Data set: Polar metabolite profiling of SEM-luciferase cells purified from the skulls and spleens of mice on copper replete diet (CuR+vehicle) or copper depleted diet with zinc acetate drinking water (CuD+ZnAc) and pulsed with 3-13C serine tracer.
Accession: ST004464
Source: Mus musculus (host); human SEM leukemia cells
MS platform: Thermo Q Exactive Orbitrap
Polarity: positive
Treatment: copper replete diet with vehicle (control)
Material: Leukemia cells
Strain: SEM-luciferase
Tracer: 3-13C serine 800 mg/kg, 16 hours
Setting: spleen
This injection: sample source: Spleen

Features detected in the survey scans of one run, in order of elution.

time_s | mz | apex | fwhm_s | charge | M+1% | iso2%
690 | 433.014 | 2.9e5 | 16 | - | - | -
690 | 619.133 | 2.9e5 | 10 | - | - | -
690 | 322.063 | 1.7e5 | 19 | - | - | -
690 | 363.036 | 8.4e4 | 13 | - | - | -
690 | 312.264 | 7.6e4 | 17 | - | - | -
690 | 330.250 | 7.3e4 | 8 | - | - | -
691 | 616.129 | 1.3e5 | 13 | - | - | -
691 | 432.018 | 7.3e4 | 7 | - | - | -
692 | 427.062 | 4.9e5 | 16 | - | - | -
692 | 124.041 | 2.4e5 | 136 | - | - | -
692 | 621.034 | 1.2e5 | 12 | - | - | -
692 | 356.263 | 9.9e4 | 9 | - | - | -
692 | 242.207 | 9.2e4 | 31 | - | - | -
692 | 260.178 | 7.6e4 | 12 | - | - | -
692 | 283.069 | 7.6e4 | 21 | - | - | -
692 | 264.064 | 7.2e4 | 8 | - | - | -
693 | 248.070 | 2.7e5 | 12 | - | - | -
693 | 409.055 | 2.5e5 | 17 | - | - | -
693 | 244.018 | 1.6e5 | 15 | - | - | -
693 | 202.996 | 1.1e5 | 13 | - | - | -
693 | 230.061 | 8.6e4 | 8 | - | - | -
693 | 761.556 | 7.9e4 | 9 | - | - | -
693 | 124.043 | 7.9e4 | 12 | - | - | -
693 | 85.076 | 7.3e4 | 8 | - | - | -
693 | 163.111 | 7.3e4 | 15 | - | - | -
693 | 393.271 | 7.2e4 | 12 | - | - | -
693 | 489.332 | 7.2e4 | 9 | - | - | -
697 | 249.066 | 5.8e5 | 13 | - | - | -
697 | 263.080 | 4.6e5 | 15 | - | - | -
697 | 215.079 | 4.3e5 | 15 | - | - | -
697 | 621.160 | 3.2e5 | 34 | - | - | -
697 | 142.938 | 2.7e5 | 16 | - | - | -
697 | 262.880 | 1.5e5 | 12 | - | - | -
697 | 164.920 | 1.2e5 | 13 | - | - | -
697 | 618.416 | 1.1e5 | 9 | - | - | -
697 | 413.984 | 8.4e4 | 23 | - | - | -
697 | 352.071 | 8.2e4 | 16 | - | - | -
698 | 245.071 | 2.3e5 | 13 | - | - | -
698 | 261.986 | 1.0e5 | 8 | - | - | -
698 | 380.099 | 7.9e4 | 13 | - | - | -
698 | 412.086 | 7.7e4 | 6 | - | - | -
698 | 148.096 | 7.3e4 | 6 | - | - | -
698 | 299.150 | 7.2e4 | 33 | - | - | -
700 | 259.014 | 9.1e4 | 9 | - | - | -
700 | 505.039 | 8.5e4 | 19 | - | - | -
700 | 228.118 | 8.2e4 | 26 | - | - | -
703 | 993.283 | 1.7e5 | 29 | - | - | -
703 | 143.081 | 1.2e5 | 52 | - | - | -
703 | 170.080 | 8.9e4 | 20 | - | - | -
704 | 710.188 | 8.0e5 | 44 | - | - | -
704 | 621.285 | 5.8e5 | 14 | - | - | -
704 | 384.058 | 5.4e5 | 16 | 1 | 20 | -
704 | 621.536 | 4.1e5 | 26 | - | - | -
704 | 506.994 | 2.7e5 | 14 | 1 | 32 | -
704 | 389.013 | 2.3e5 | 15 | - | - | -
704 | 357.026 | 2.3e5 | 34 | - | - | -
704 | 993.483 | 2.1e5 | 58 | - | - | -
704 | 118.090 | 9.3e4 | 7 | - | - | -
704 | 186.112 | 8.6e4 | 33 | - | - | -
704 | 399.373 | 8.3e4 | 19 | - | - | -
704 | 192.137 | 8.2e4 | 16 | - | - | -
704 | 330.250 | 7.7e4 | 22 | - | - | -
704 | 483.982 | 7.5e4 | 8 | - | - | -
704 | 227.172 | 7.4e4 | 23 | - | - | -
705 | 274.033 | 5.7e5 | 15 | 1 | 17 | -
705 | 317.037 | 4.1e5 | 26 | - | - | -
705 | 278.003 | 2.3e5 | 12 | - | - | -
705 | 465.985 | 2.1e5 | 15 | - | - | -
705 | 710.618 | 1.8e5 | 44 | - | - | -
705 | 207.059 | 1.7e5 | 15 | - | - | -
705 | 253.061 | 9.4e4 | 5 | - | - | -
705 | 489.332 | 8.8e4 | 21 | - | - | -
705 | 356.066 | 8.6e4 | 13 | - | - | -
705 | 125.107 | 8.2e4 | 7 | - | - | -
706 | 315.055 | 8.3e5 | 14 | 1 | 19 | 17
706 | 709.758 | 7.3e5 | 33 | 1 | 16 | -
706 | 698.939 | 2.1e5 | 12 | - | - | -
706 | 235.052 | 1.3e5 | 13 | - | - | -
706 | 236.993 | 8.9e4 | 13 | - | - | -
706 | 358.351 | 8.8e4 | 13 | - | - | -
706 | 283.181 | 8.3e4 | 66 | - | - | -
706 | 181.060 | 7.5e4 | 10 | - | - | -
707 | 524.922 | 8.9e5 | 14 | 1 | 12 | 15
707 | 604.888 | 2.0e5 | 14 | - | - | -
707 | 828.727 | 1.7e5 | 50 | - | - | -
707 | 621.034 | 1.6e5 | 12 | - | - | -
707 | 353.981 | 1.6e5 | 15 | - | - | -
707 | 191.066 | 1.2e5 | 17 | - | - | -
707 | 710.904 | 8.1e4 | 13 | - | - | -
708 | 565.948 | 7.3e5 | 14 | 1 | 24 | 17
708 | 710.331 | 5.4e5 | 35 | - | - | -
708 | 564.964 | 3.0e5 | 14 | - | - | -
708 | 325.029 | 2.8e5 | 16 | - | - | -
708 | 709.615 | 2.8e5 | 37 | - | - | -
708 | 621.661 | 2.7e5 | 12 | - | - | -
708 | 621.786 | 1.9e5 | 24 | - | - | -
708 | 364.049 | 1.7e5 | 22 | - | - | -
708 | 712.186 | 1.1e5 | 20 | - | - | -
708 | 269.021 | 1.1e5 | 27 | - | - | -
708 | 140.070 | 8.8e4 | 16 | - | - | -
708 | 244.148 | 8.6e4 | 66 | - | - | -
710 | 528.892 | 6.0e5 | 14 | 1 | 23 | 14
710 | 621.409 | 4.6e5 | 35 | 2 | 39 | -
710 | 404.987 | 4.2e5 | 17 | - | - | -
710 | 422.013 | 3.6e5 | 16 | - | - | -
710 | 406.076 | 3.2e5 | 12 | - | - | -
710 | 569.920 | 3.2e5 | 14 | 1 | 27 | -
710 | 152.056 | 2.0e5 | 26 | - | - | -
710 | 309.997 | 1.4e5 | 14 | - | - | -
710 | 994.085 | 1.4e5 | 49 | - | - | -
710 | 292.972 | 1.3e5 | 8 | - | - | -
710 | 97.028 | 1.1e5 | 8 | - | - | -
710 | 276.029 | 8.9e4 | 6 | - | - | -
711 | 269.099 | 1.2e5 | 154 | - | - | -
711 | 541.948 | 1.1e5 | 10 | - | - | -
711 | 175.180 | 1.0e5 | 54 | - | - | -
711 | 224.089 | 8.8e4 | 13 | - | - | -
711 | 626.868 | 7.9e4 | 9 | - | - | -
712 | 710.475 | 3.3e5 | 33 | - | - | -
712 | 337.315 | 7.8e4 | 31 | - | - | -
713 | 365.030 | 8.9e5 | 13 | 1 | 19 | -
713 | 215.014 | 5.7e5 | 26 | - | - | -
713 | 396.373 | 2.7e5 | 391 | - | - | -
713 | 379.051 | 1.1e5 | 13 | - | - | -
713 | 467.976 | 1.0e5 | 13 | - | - | -
713 | 228.119 | 1.0e5 | 17 | - | - | -
713 | 426.966 | 9.1e4 | 13 | - | - | -
713 | 706.478 | 9.1e4 | 12 | - | - | -
713 | 242.207 | 9.0e4 | 16 | - | - | -
713 | 213.214 | 7.8e4 | 9 | - | - | -
713 | 118.090 | 7.8e4 | 7 | - | - | -
714 | 827.724 | 2.5e5 | 22 | - | - | -
714 | 454.998 | 2.5e5 | 26 | - | - | -
714 | 225.013 | 1.3e5 | 20 | - | - | -
714 | 387.012 | 1.0e5 | 12 | - | - | -
714 | 419.059 | 8.3e4 | 17 | - | - | -
714 | 435.954 | 8.2e4 | 17 | - | - | -
714 | 264.064 | 7.7e4 | 8 | - | - | -
715 | 828.226 | 4.7e5 | 48 | - | - | -
715 | 437.067 | 2.5e5 | 79 | - | - | -
715 | 176.102 | 9.7e4 | 24 | - | - | -
717 | 378.047 | 7.0e5 | 17 | - | - | -
717 | 828.393 | 4.7e5 | 33 | - | - | -
717 | 340.987 | 3.0e5 | 22 | - | - | -
717 | 322.979 | 2.7e5 | 20 | - | - | -
717 | 993.684 | 2.2e5 | 54 | - | - | -
717 | 243.020 | 1.6e5 | 23 | - | - | -
717 | 477.056 | 1.1e5 | 38 | - | - | -
717 | 118.090 | 9.5e4 | 5 | - | - | -
717 | 240.239 | 8.4e4 | 8 | - | - | -
717 | 205.153 | 7.5e4 | 9 | - | - | -
717 | 289.045 | 7.3e4 | 19 | - | - | -
717 | 208.059 | 7.2e4 | 8 | - | - | -
718 | 180.086 | 8.7e5 | 57 | - | - | -
718 | 606.050 | 4.4e5 | 13 | 1 | 22 | -
718 | 362.027 | 2.2e5 | 15 | - | - | -
718 | 398.974 | 1.7e5 | 19 | - | - | -
718 | 993.885 | 1.6e5 | 49 | - | - | -
718 | 710.902 | 8.9e4 | 9 | - | - | -
718 | 415.251 | 8.5e4 | 10 | - | - | -
718 | 219.054 | 8.2e4 | 52 | - | - | -
718 | 286.970 | 7.6e4 | 9 | - | - | -
718 | 192.049 | 7.4e4 | 14 | - | - | -
719 | 249.018 | 1.3e5 | 10 | - | - | -
719 | 830.726 | 1.2e5 | 14 | - | - | -
719 | 184.132 | 9.0e4 | 164 | - | - | -
719 | 347.031 | 8.5e4 | 12 | - | - | -
720 | 828.059 | 5.7e5 | 37 | - | - | -
720 | 304.012 | 3.8e5 | 17 | 1 | 18 | -
720 | 266.043 | 2.0e5 | 13 | - | - | -
720 | 828.894 | 1.1e5 | 31 | - | - | -
720 | 166.070 | 1.1e5 | 39 | - | - | -
720 | 178.070 | 1.0e5 | 30 | - | - | -
721 | 206.053 | 1.1e5 | 20 | - | - | -
722 | 322.020 | 2.3e5 | 20 | - | - | -
722 | 298.176 | 1.6e5 | 21 | - | - | -
722 | 270.998 | 1.6e5 | 10 | - | - | -
722 | 284.982 | 1.5e5 | 17 | - | - | -
722 | 362.969 | 1.1e5 | 20 | - | - | -
722 | 333.072 | 9.9e4 | 16 | - | - | -
722 | 483.944 | 8.4e4 | 7 | - | - | -
722 | 994.287 | 8.4e4 | 13 | - | - | -
722 | 222.146 | 7.3e4 | 24 | - | - | -
724 | 243.959 | 5.2e5 | 17 | - | - | -
724 | 345.034 | 4.3e5 | 19 | 1 | 31 | -
724 | 827.891 | 4.1e5 | 35 | - | - | -
724 | 234.072 | 2.0e5 | 16 | - | - | -
724 | 302.978 | 1.0e5 | 28 | - | - | -
724 | 118.090 | 9.0e4 | 8 | - | - | -
724 | 146.081 | 8.4e4 | 72 | - | - | -
724 | 363.045 | 8.2e4 | 10 | - | - | -
724 | 258.162 | 7.9e4 | 17 | - | - | -
724 | 259.931 | 7.7e4 | 5 | - | - | -
724 | 288.939 | 7.6e4 | 23 | - | - | -
725 | 705.906 | 1.3e5 | 13 | - | - | -
725 | 420.296 | 9.9e4 | 85 | - | - | -
726 | 176.139 | 6.8e5 | 44 | - | - | -
726 | 828.560 | 3.7e5 | 15 | - | - | -
726 | 409.055 | 1.1e5 | 13 | - | - | -
726 | 181.990 | 9.1e4 | 23 | - | - | -
726 | 271.219 | 8.7e4 | 103 | - | - | -
726 | 283.069 | 7.5e4 | 26 | - | - | -
727 | 428.059 | 8.6e5 | 16 | 1 | 15 | -
727 | 266.959 | 5.2e5 | 39 | - | - | -
727 | 429.264 | 3.0e5 | 182 | 1 | 25 | -
727 | 198.036 | 1.3e5 | 35 | - | - | -
727 | 433.014 | 1.2e5 | 15 | - | - | -
727 | 761.556 | 8.4e4 | 22 | - | - | -
727 | 261.061 | 7.9e4 | 44 | - | - | -
727 | 153.090 | 7.7e4 | 24 | - | - | -
727 | 464.913 | 7.7e4 | 12 | - | - | -
728 | 546.954 | 7.9e5 | 14 | 1 | 21 | -
728 | 522.954 | 2.9e5 | 14 | - | - | -
728 | 427.063 | 2.3e5 | 15 | - | - | -
728 | 627.167 | 2.3e5 | 15 | - | - | -
728 | 457.295 | 1.6e5 | 73 | - | - | -
728 | 618.040 | 1.4e5 | 19 | - | - | -
728 | 603.899 | 8.9e4 | 10 | - | - | -
728 | 287.243 | 8.5e4 | 207 | - | - | -
728 | 156.028 | 7.5e4 | 51 | - | - | -
728 | 382.323 | 7.1e4 | 16 | - | - | -
729 | 527.909 | 4.1e5 | 14 | 1 | 21 | -
729 | 564.965 | 3.7e5 | 14 | 1 | 21 | -
729 | 415.251 | 9.9e4 | 74 | - | - | -
729 | 210.074 | 9.0e4 | 42 | - | - | -
729 | 149.063 | 8.4e4 | 19 | - | - | -
732 | 263.080 | 3.4e5 | 13 | - | - | -
732 | 712.331 | 1.2e5 | 15 | - | - | -
733 | 218.984 | 9.5e4 | 13 | - | - | -
734 | 480.069 | 1.3e5 | 21 | - | - | -
734 | 184.107 | 1.2e5 | 107 | - | - | -
734 | 709.484 | 8.3e4 | 29 | - | - | -
734 | 106.086 | 8.0e4 | 49 | - | - | -
734 | 400.067 | 8.0e4 | 6 | - | - | -
734 | 424.342 | 7.4e4 | 95 | - | - | -
734 | 155.081 | 7.2e4 | 8 | - | - | -
735 | 328.061 | 7.2e5 | 12 | 1 | 18 | -
735 | 407.021 | 5.0e5 | 15 | - | - | -
735 | 404.003 | 2.3e5 | 21 | - | - | -
735 | 324.045 | 2.0e5 | 20 | - | - | -
735 | 119.085 | 1.7e5 | 17 | - | - | -
735 | 344.033 | 1.5e5 | 12 | - | - | -
735 | 618.165 | 1.2e5 | 26 | - | - | -
735 | 351.135 | 1.1e5 | 9 | - | - | -
735 | 486.034 | 1.0e5 | 12 | - | - | -
735 | 118.090 | 9.4e4 | 48 | - | - | -
735 | 228.118 | 7.9e4 | 23 | - | - | -
735 | 143.045 | 7.3e4 | 13 | - | - | -
736 | 463.045 | 8.1e4 | 20 | - | - | -
740 | 112.086 | 2.6e5 | 49 | - | - | -
740 | 185.128 | 9.8e4 | 35 | - | - | -
741 | 369.231 | 4.3e5 | 28 | - | - | -
741 | 535.972 | 1.0e5 | 21 | - | - | -
741 | 226.068 | 7.2e4 | 20 | - | - | -
742 | 164.920 | 1.7e5 | 79 | - | - | -
745 | 424.079 | 3.2e5 | 11 | - | - | -
745 | 370.234 | 9.2e4 | 20 | - | - | -
746 | 706.049 | 8.6e4 | 18 | - | - | -
747 | 224.125 | 8.6e4 | 108 | - | - | -
747 | 142.947 | 8.3e4 | 97 | - | - | -
747 | 262.880 | 7.5e4 | 26 | - | - | -
748 | 357.233 | 2.9e5 | 28 | - | - | -
748 | 712.187 | 1.1e5 | 9 | - | - | -
748 | 95.060 | 7.3e4 | 29 | - | - | -
749 | 73.076 | 8.8e4 | 22 | - | - | -
750 | 118.090 | 1.0e5 | 63 | - | - | -
750 | 118.082 | 9.3e4 | 26 | - | - | -
752 | 309.215 | 7.2e4 | 14 | - | - | -
754 | 198.000 | 7.3e4 | 12 | - | - | -
755 | 446.069 | 2.2e5 | 15 | - | - | -
755 | 187.180 | 1.2e5 | 251 | - | - | -
755 | 240.239 | 7.6e4 | 194 | - | - | -
756 | 712.330 | 1.0e5 | 14 | - | - | -
757 | 712.044 | 8.9e4 | 16 | - | - | -
760 | 191.138 | 7.3e5 | 18 | 1 | 10 | -
760 | 115.086 | 4.0e5 | 22 | - | - | -
760 | 468.361 | 9.3e4 | 256 | - | - | -
760 | 356.263 | 8.2e4 | 14 | - | - | -
761 | 119.085 | 1.8e5 | 23 | - | - | -
761 | 386.074 | 1.3e5 | 14 | - | - | -
761 | 179.034 | 9.7e4 | 29 | - | - | -
761 | 710.618 | 8.3e4 | 9 | - | - | -
762 | 70.065 | 1.0e5 | 38 | - | - | -
762 | 258.162 | 7.3e4 | 13 | - | - | -
763 | 250.032 | 2.3e5 | 15 | - | - | -
763 | 363.039 | 9.6e4 | 16 | - | - | -
766 | 598.034 | 2.5e5 | 14 | - | - | -
766 | 404.987 | 2.5e5 | 14 | - | - | -
766 | 255.091 | 1.1e5 | 41 | - | - | -
767 | 213.214 | 7.6e4 | 85 | - | - | -
768 | 189.134 | 2.3e5 | 25 | - | - | -
768 | 585.926 | 1.6e5 | 18 | - | - | -
769 | 580.971 | 1.4e5 | 15 | - | - | -
769 | 643.906 | 8.7e4 | 14 | - | - | -
769 | 422.013 | 8.1e4 | 12 | - | - | -
770 | 604.970 | 4.6e5 | 14 | 1 | 32 | 18
770 | 562.960 | 4.1e5 | 16 | - | - | -
770 | 567.915 | 2.6e5 | 15 | 1 | 30 | -
770 | 152.056 | 1.5e5 | 27 | - | - | -
770 | 993.484 | 8.0e4 | 9 | - | - | -
770 | 193.001 | 7.3e4 | 269 | - | - | -
774 | 331.016 | 2.2e5 | 16 | - | - | -
775 | 444.006 | 2.5e5 | 21 | - | - | -
775 | 382.111 | 1.2e5 | 138 | - | - | -
775 | 392.985 | 1.0e5 | 15 | - | - | -
776 | 371.003 | 3.3e5 | 19 | - | - | -
776 | 364.049 | 2.5e5 | 26 | - | - | -
776 | 988.505 | 1.4e5 | 21 | - | - | -
777 | 307.065 | 1.4e5 | 13 | - | - | -
777 | 988.861 | 9.2e4 | 11 | - | - | -
777 | 710.618 | 9.2e4 | 6 | - | - | -
777 | 512.382 | 7.4e4 | 56 | - | - | -
779 | 137.070 | 3.1e5 | 98 | - | - | -
779 | 489.332 | 7.8e4 | 94 | - | - | -
781 | 988.800 | 1.1e5 | 26 | - | - | -
783 | 828.560 | 8.5e4 | 19 | - | - | -
784 | 161.128 | 7.1e5 | 21 | - | - | -
784 | 368.079 | 7.4e4 | 79 | - | - | -
786 | 144.101 | 1.0e5 | 56 | - | - | -
787 | 988.565 | 1.4e5 | 24 | - | - | -
788 | 254.102 | 1.1e5 | 176 | - | - | -
790 | 988.685 | 1.0e5 | 18 | - | - | -
790 | 621.160 | 8.1e4 | 20 | - | - | -
790 | 208.095 | 7.4e4 | 26 | - | - | -
796 | 179.034 | 1.5e5 | 38 | - | - | -
797 | 234.978 | 1.1e5 | 20 | - | - | -
803 | 214.142 | 7.4e4 | 55 | - | - | -
806 | 119.085 | 1.8e5 | 29 | - | - | -
806 | 118.081 | 9.2e4 | 107 | - | - | -
806 | 463.045 | 8.1e4 | 11 | - | - | -
806 | 226.068 | 7.1e4 | 18 | - | - | -
807 | 734.949 | 8.9e4 | 25 | - | - | -
808 | 162.008 | 1.4e5 | 127 | - | - | -
808 | 312.264 | 9.1e4 | 222 | - | - | -
808 | 325.146 | 7.6e4 | 20 | - | - | -
809 | 118.090 | 1.3e5 | 117 | - | - | -
809 | 386.143 | 9.0e4 | 94 | - | - | -
813 | 827.891 | 1.1e5 | 13 | 2 | 98 | -
814 | 118.082 | 7.7e4 | 46 | - | - | -
815 | 388.003 | 1.7e5 | 13 | - | - | -
815 | 156.028 | 7.9e4 | 56 | - | - | -
816 | 276.062 | 6.4e5 | 13 | 1 | 12 | -
816 | 366.022 | 5.5e5 | 14 | 1 | 15 | -
816 | 194.044 | 5.0e5 | 13 | - | - | -
816 | 212.053 | 4.0e5 | 13 | - | - | -
816 | 258.053 | 3.7e5 | 12 | - | - | -
816 | 380.111 | 3.4e5 | 11 | - | - | -
816 | 463.978 | 1.8e5 | 15 | - | - | -
816 | 407.032 | 1.5e5 | 12 | - | - | -
816 | 240.046 | 1.5e5 | 12 | - | - | -
816 | 687.077 | 9.3e4 | 8 | - | - | -
816 | 381.996 | 8.2e4 | 11 | - | - | -
816 | 222.036 | 8.0e4 | 7 | - | - | -
816 | 204.085 | 7.7e4 | 12 | - | - | -
816 | 621.160 | 7.6e4 | 9 | - | - | -
816 | 161.164 | 7.6e4 | 43 | - | - | -
816 | 343.243 | 7.3e4 | 110 | - | - | -
817 | 246.175 | 7.5e5 | 23 | 1 | 14 | -
817 | 286.046 | 4.6e5 | 12 | 1 | 11 | -
817 | 443.279 | 3.2e5 | 189 | - | - | -
817 | 385.053 | 2.7e5 | 13 | 1 | 27 | -
817 | 449.311 | 1.8e5 | 164 | - | - | -
817 | 177.101 | 1.5e5 | 61 | - | - | -
817 | 166.049 | 8.6e4 | 18 | - | - | -
818 | 419.059 | 1.7e5 | 69 | - | - | -
818 | 468.153 | 1.2e5 | 8 | - | - | -
818 | 430.267 | 7.4e4 | 25 | - | - | -
818 | 166.097 | 7.2e4 | 72 | - | - | -
820 | 779.306 | 2.0e5 | 7 | - | - | -
820 | 857.541 | 1.4e5 | 7 | - | - | -
820 | 118.090 | 1.1e5 | 106 | - | - | -
820 | 621.536 | 1.1e5 | 32 | - | - | -
821 | 128.106 | 7.7e4 | 6 | - | - | -
821 | 481.053 | 7.2e4 | 14 | - | - | -
822 | 828.226 | 9.1e4 | 102 | - | - | -
827 | 714.526 | 3.4e5 | 19 | - | - | -
827 | 779.487 | 2.7e5 | 19 | - | - | -
827 | 779.670 | 2.4e5 | 41 | - | - | -
827 | 424.342 | 8.3e4 | 106 | - | - | -
827 | 209.073 | 7.2e4 | 15 | - | - | -
828 | 779.578 | 2.5e5 | 23 | - | - | -
828 | 659.791 | 1.1e5 | 11 | - | - | -
828 | 120.090 | 9.6e4 | 187 | - | - | -
828 | 148.109 | 7.9e4 | 15 | - | - | -
829 | 129.102 | 1.9e5 | 21 | - | - | -
829 | 191.102 | 1.2e5 | 16 | - | - | -
830 | 84.080 | 3.4e5 | 21 | - | - | -
830 | 169.094 | 1.4e5 | 21 | - | - | -
830 | 266.165 | 7.3e4 | 67 | - | - | -
831 | 714.777 | 3.5e5 | 42 | - | - | -
831 | 154.123 | 2.0e5 | 20 | - | - | -
831 | 189.178 | 1.9e5 | 116 | - | - | -
831 | 191.076 | 1.8e5 | 20 | - | - | -
831 | 136.099 | 8.7e4 | 18 | - | - | -
833 | 119.085 | 2.1e5 | 16 | - | - | -
833 | 779.851 | 1.9e5 | 9 | - | - | -
833 | 779.943 | 1.2e5 | 25 | - | - | -
833 | 137.116 | 9.0e4 | 14 | - | - | -
833 | 621.535 | 7.8e4 | 9 | - | - | -
834 | 857.442 | 1.3e5 | 18 | - | - | -
